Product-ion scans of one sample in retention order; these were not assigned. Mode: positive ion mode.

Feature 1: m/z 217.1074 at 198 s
| m/z | RelativeIntensity |
| :-: | :-: |
| 217.111 | 100.00 |
| 173.087 | 22.66 |
| 111.039 | 17.26 |
| 200.192 | 13.10 |
| 174.087 | 12.06 |
| 127.073 | 10.81 |
| 154.986 | 10.81 |
| 155.077 | 10.60 |
| 201.102 | 10.39 |
| 211.008 | 10.39 |
| 199.095 | 5.82 |
| 194.946 | 3.12 |

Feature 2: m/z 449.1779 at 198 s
| m/z | RelativeIntensity |
| :-: | :-: |
| 233.075 | 100.00 |
| 133.086 | 36.74 |
| 239.088 | 32.89 |
| 89.058 | 29.39 |
| 177.114 | 19.73 |
| 119.071 | 14.12 |
| 234.080 | 14.12 |
| 413.213 | 12.38 |
| 353.213 | 12.19 |
| 382.113 | 12.19 |
| 117.095 | 11.99 |
| 397.191 | 11.80 |
| 239.145 | 11.41 |
| 212.997 | 11.22 |

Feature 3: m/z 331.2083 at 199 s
| m/z | RelativeIntensity |
| :-: | :-: |
| 331.209 | 100.00 |
| 149.057 | 29.98 |
| 240.130 | 11.11 |
| 178.991 | 7.34 |
| 109.108 | 6.69 |
| 272.122 | 6.69 |
| 329.166 | 6.58 |
| 279.200 | 6.47 |
| 107.068 | 6.37 |
| 291.029 | 5.61 |
| 105.037 | 5.50 |
| 273.139 | 4.75 |
| 185.149 | 4.42 |
| 201.127 | 4.21 |

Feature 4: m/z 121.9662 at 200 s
| m/z | RelativeIntensity |
| :-: | :-: |
| 121.966 | 100.00 |
| 103.957 | 13.89 |

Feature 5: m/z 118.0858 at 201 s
| m/z | RelativeIntensity |
| :-: | :-: |
| 118.084 | 100.00 |
| 98.947 | 5.15 |

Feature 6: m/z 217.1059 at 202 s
| m/z | RelativeIntensity |
| :-: | :-: |
| 217.103 | 100.00 |
| 155.104 | 10.84 |
| 198.139 | 10.68 |
| 183.105 | 10.18 |
| 198.195 | 8.87 |
| 200.142 | 8.04 |
| 101.060 | 7.23 |
| 111.040 | 7.23 |
| 174.087 | 6.40 |
| 173.077 | 3.28 |

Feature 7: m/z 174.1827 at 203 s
| m/z | RelativeIntensity |
| :-: | :-: |
| 174.182 | 100.00 |
| 155.105 | 22.44 |
| 169.952 | 20.13 |
| 131.926 | 19.80 |
| 156.178 | 13.87 |
| 109.107 | 5.28 |

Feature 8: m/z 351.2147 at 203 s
| m/z | RelativeIntensity |
| :-: | :-: |
| 115.077 | 100.00 |
| 182.130 | 90.21 |
| 225.111 | 90.21 |
| 229.075 | 89.00 |
| 333.194 | 81.70 |
| 168.062 | 80.49 |
| 293.127 | 79.27 |
| 206.037 | 76.84 |
| 267.147 | 75.62 |
| 343.155 | 73.19 |
| 283.093 | 69.48 |
| 309.136 | 63.40 |
| 311.184 | 60.97 |
| 277.087 | 58.54 |

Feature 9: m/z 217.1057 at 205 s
| m/z | RelativeIntensity |
| :-: | :-: |
| 173.079 | 100.00 |
| 183.101 | 68.52 |
| 173.106 | 58.32 |
| 131.061 | 51.86 |
| 153.087 | 50.93 |
| 157.123 | 44.43 |
| 202.027 | 39.80 |
| 155.071 | 30.55 |

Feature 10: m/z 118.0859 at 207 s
| m/z | RelativeIntensity |
| :-: | :-: |
| 118.085 | 100.00 |
| 118.061 | 16.81 |

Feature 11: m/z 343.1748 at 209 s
| m/z | RelativeIntensity |
| :-: | :-: |
| 341.252 | 100.00 |
| 145.050 | 83.57 |
| 105.033 | 82.06 |
| 304.098 | 80.55 |
| 163.074 | 79.11 |
| 209.160 | 74.64 |
| 325.059 | 74.64 |
| 235.124 | 67.15 |
| 269.126 | 67.15 |
| 291.156 | 67.15 |
| 186.136 | 64.16 |
| 309.205 | 59.69 |
| 284.124 | 52.23 |
| 328.015 | 52.23 |

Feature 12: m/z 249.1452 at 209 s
| m/z | RelativeIntensity |
| :-: | :-: |
| 143.087 | 100.00 |
| 98.984 | 73.01 |
| 190.044 | 58.23 |
| 245.959 | 53.88 |
| 163.109 | 33.90 |
| 208.976 | 28.69 |
| 232.168 | 15.65 |

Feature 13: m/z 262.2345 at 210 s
| m/z | RelativeIntensity |
| :-: | :-: |
| 117.093 | 100.00 |
| 200.197 | 53.28 |
| 245.082 | 50.00 |
| 246.118 | 46.75 |
| 260.043 | 15.22 |

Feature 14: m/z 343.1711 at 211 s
| m/z | RelativeIntensity |
| :-: | :-: |
| 163.075 | 100.00 |
| 300.889 | 21.46 |
| 265.045 | 20.15 |
| 105.029 | 19.10 |
| 189.111 | 18.32 |
| 156.084 | 15.44 |
| 181.048 | 15.19 |
| 265.251 | 15.19 |
| 170.077 | 14.92 |
| 308.197 | 14.39 |
| 341.188 | 14.39 |
| 99.044 | 14.14 |
| 247.035 | 14.14 |
| 157.083 | 13.88 |

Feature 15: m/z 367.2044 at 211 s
| m/z | RelativeIntensity |
| :-: | :-: |
| 367.207 | 100.00 |
| 365.131 | 75.00 |
| 365.189 | 57.37 |
| 225.106 | 33.45 |
| 319.162 | 30.88 |
| 177.112 | 28.69 |
| 123.045 | 25.73 |
| 125.106 | 25.00 |
| 183.098 | 23.54 |
| 275.139 | 22.42 |
| 342.170 | 22.42 |
| 193.045 | 19.48 |
| 346.163 | 18.38 |
| 198.011 | 16.91 |

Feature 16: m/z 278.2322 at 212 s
| m/z | RelativeIntensity |
| :-: | :-: |
| 278.230 | 100.00 |
| 186.186 | 28.34 |
| 158.957 | 11.16 |
| 149.021 | 9.84 |
| 196.139 | 9.84 |
| 230.210 | 9.69 |
| 214.884 | 9.40 |
| 201.043 | 9.25 |
| 212.048 | 8.66 |
| 91.052 | 7.78 |
| 201.155 | 7.49 |
| 253.970 | 7.20 |
| 243.154 | 6.90 |
| 272.965 | 6.61 |

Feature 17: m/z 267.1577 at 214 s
| m/z | RelativeIntensity |
| :-: | :-: |
| 263.252 | 100.00 |
| 209.120 | 50.41 |
| 199.996 | 42.41 |
| 243.061 | 41.59 |
| 225.069 | 37.61 |
| 160.988 | 36.80 |
| 153.005 | 36.01 |
| 249.144 | 32.81 |
| 203.141 | 30.40 |
| 226.994 | 25.60 |
| 250.152 | 17.60 |
| 244.029 | 9.60 |

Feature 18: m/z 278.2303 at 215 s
| m/z | RelativeIntensity |
| :-: | :-: |
| 278.230 | 100.00 |
| 186.182 | 14.69 |
| 237.948 | 6.09 |
| 201.104 | 5.94 |
| 175.148 | 5.55 |
| 93.071 | 4.57 |
| 256.032 | 4.41 |
| 95.082 | 4.03 |
| 259.129 | 3.88 |
| 137.095 | 3.65 |
| 181.048 | 3.65 |
| 230.212 | 3.50 |
| 261.126 | 3.04 |
| 141.087 | 2.97 |

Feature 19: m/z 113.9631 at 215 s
| m/z | RelativeIntensity |
| :-: | :-: |
| 113.962 | 100.00 |
| 90.949 | 47.51 |

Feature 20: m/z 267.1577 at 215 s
| m/z | RelativeIntensity |
| :-: | :-: |
| 265.136 | 100.00 |
| 227.139 | 72.74 |
| 265.262 | 63.66 |
| 151.076 | 60.24 |
| 157.119 | 56.83 |
| 197.010 | 52.29 |
| 101.061 | 50.00 |
| 152.078 | 46.59 |
| 247.079 | 43.20 |
| 83.077 | 35.24 |

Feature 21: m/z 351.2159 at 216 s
| m/z | RelativeIntensity |
| :-: | :-: |
| 351.216 | 100.00 |
| 349.203 | 50.63 |
| 231.017 | 24.84 |
| 306.113 | 23.85 |
| 158.116 | 23.54 |
| 183.101 | 23.21 |
| 184.076 | 23.21 |
| 147.113 | 21.57 |
| 328.158 | 20.59 |
| 233.040 | 19.60 |
| 251.967 | 18.96 |
| 119.084 | 18.63 |
| 277.106 | 16.35 |
| 227.128 | 15.36 |

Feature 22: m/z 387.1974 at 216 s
| m/z | RelativeIntensity |
| :-: | :-: |
| 167.068 | 100.00 |
| 252.085 | 67.90 |
| 311.127 | 67.90 |
| 385.203 | 63.21 |
| 312.218 | 61.33 |
| 205.191 | 59.44 |
| 363.219 | 54.72 |
| 274.972 | 53.77 |
| 270.114 | 50.96 |
| 261.023 | 49.04 |
| 188.930 | 46.23 |
| 284.217 | 45.28 |
| 364.198 | 40.56 |
| 274.070 | 39.63 |

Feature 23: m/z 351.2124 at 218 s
| m/z | RelativeIntensity |
| :-: | :-: |
| 351.210 | 100.00 |
| 349.194 | 54.54 |
| 182.039 | 10.60 |
| 101.060 | 10.46 |
| 277.143 | 9.90 |
| 212.137 | 9.77 |
| 215.042 | 9.48 |
| 231.092 | 8.65 |
| 259.087 | 8.23 |
| 282.016 | 7.81 |
| 327.159 | 7.81 |
| 211.142 | 7.53 |
| 315.186 | 7.39 |
| 147.106 | 7.11 |

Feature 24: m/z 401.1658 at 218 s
| m/z | RelativeIntensity |
| :-: | :-: |
| 217.087 | 100.00 |
| 351.123 | 75.32 |
| 359.211 | 64.02 |
| 349.198 | 52.67 |
| 204.073 | 52.00 |
| 301.164 | 52.00 |
| 357.133 | 50.67 |
| 383.144 | 49.33 |
| 384.160 | 48.00 |
| 247.141 | 46.67 |
| 399.352 | 46.67 |
| 87.047 | 45.34 |
| 183.062 | 44.00 |
| 367.072 | 43.34 |

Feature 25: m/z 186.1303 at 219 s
| m/z | RelativeIntensity |
| :-: | :-: |
| 186.130 | 100.00 |
| 163.114 | 58.84 |
| 182.960 | 26.15 |
| 169.120 | 25.00 |
| 97.101 | 21.15 |
| 109.100 | 20.00 |
| 181.119 | 20.00 |
| 119.978 | 17.31 |
| 97.966 | 16.92 |
| 117.976 | 15.77 |
| 180.016 | 9.23 |
| 102.061 | 5.38 |

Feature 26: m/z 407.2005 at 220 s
| m/z | RelativeIntensity |
| :-: | :-: |
| 407.207 | 100.00 |
| 215.128 | 46.66 |
| 259.150 | 24.30 |
| 251.121 | 20.21 |
| 198.092 | 16.56 |
| 339.220 | 16.35 |
| 342.172 | 15.27 |
| 405.212 | 15.27 |
| 192.108 | 14.40 |
| 234.103 | 14.40 |
| 391.230 | 14.40 |
| 254.093 | 12.68 |
| 216.125 | 12.26 |
| 267.118 | 12.04 |

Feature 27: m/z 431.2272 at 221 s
| m/z | RelativeIntensity |
| :-: | :-: |
| 431.230 | 100.00 |
| 293.212 | 45.46 |
| 133.086 | 38.53 |
| 103.077 | 17.32 |
| 302.084 | 15.80 |
| 242.127 | 15.59 |
| 287.157 | 15.59 |
| 99.046 | 12.77 |
| 174.091 | 12.34 |
| 90.067 | 11.90 |
| 95.088 | 11.47 |
| 388.260 | 11.47 |
| 412.254 | 11.47 |
| 217.133 | 11.25 |

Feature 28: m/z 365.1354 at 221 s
| m/z | RelativeIntensity |
| :-: | :-: |
| 365.136 | 100.00 |
| 188.173 | 23.95 |
| 258.078 | 19.78 |
| 221.116 | 18.66 |
| 363.250 | 18.38 |
| 301.146 | 16.71 |
| 116.013 | 15.88 |
| 299.141 | 14.21 |
| 175.129 | 13.65 |
| 277.829 | 13.65 |
| 302.144 | 13.37 |
| 340.037 | 13.09 |
| 347.174 | 12.82 |
| 165.085 | 12.26 |

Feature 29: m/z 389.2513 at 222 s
| m/z | RelativeIntensity |
| :-: | :-: |
| 389.248 | 100.00 |
| 387.143 | 5.12 |
| 189.107 | 4.85 |
| 341.176 | 4.45 |
| 161.093 | 4.38 |
| 387.187 | 4.04 |
| 177.130 | 3.91 |
| 151.075 | 3.78 |
| 128.995 | 3.64 |
| 220.088 | 3.64 |
| 357.117 | 3.50 |
| 342.171 | 3.37 |
| 351.133 | 3.37 |
| 167.029 | 3.23 |

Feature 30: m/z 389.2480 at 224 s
| m/z | RelativeIntensity |
| :-: | :-: |
| 149.026 | 100.00 |
| 307.129 | 67.56 |
| 167.074 | 66.63 |
| 387.202 | 59.25 |
| 163.044 | 55.52 |
| 167.031 | 55.52 |
| 259.183 | 51.83 |
| 283.094 | 51.83 |
| 229.099 | 50.89 |
| 257.111 | 50.00 |
| 387.240 | 47.20 |
| 136.079 | 46.27 |
| 190.088 | 45.34 |
| 298.045 | 40.72 |

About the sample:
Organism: Homo sapiens
MS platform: maXis
Preparation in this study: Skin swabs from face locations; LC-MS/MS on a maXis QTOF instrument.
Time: day 14, 84 hours after use
Material: facial skin swab
Treatment: Colgate facial cleanser
Dataset: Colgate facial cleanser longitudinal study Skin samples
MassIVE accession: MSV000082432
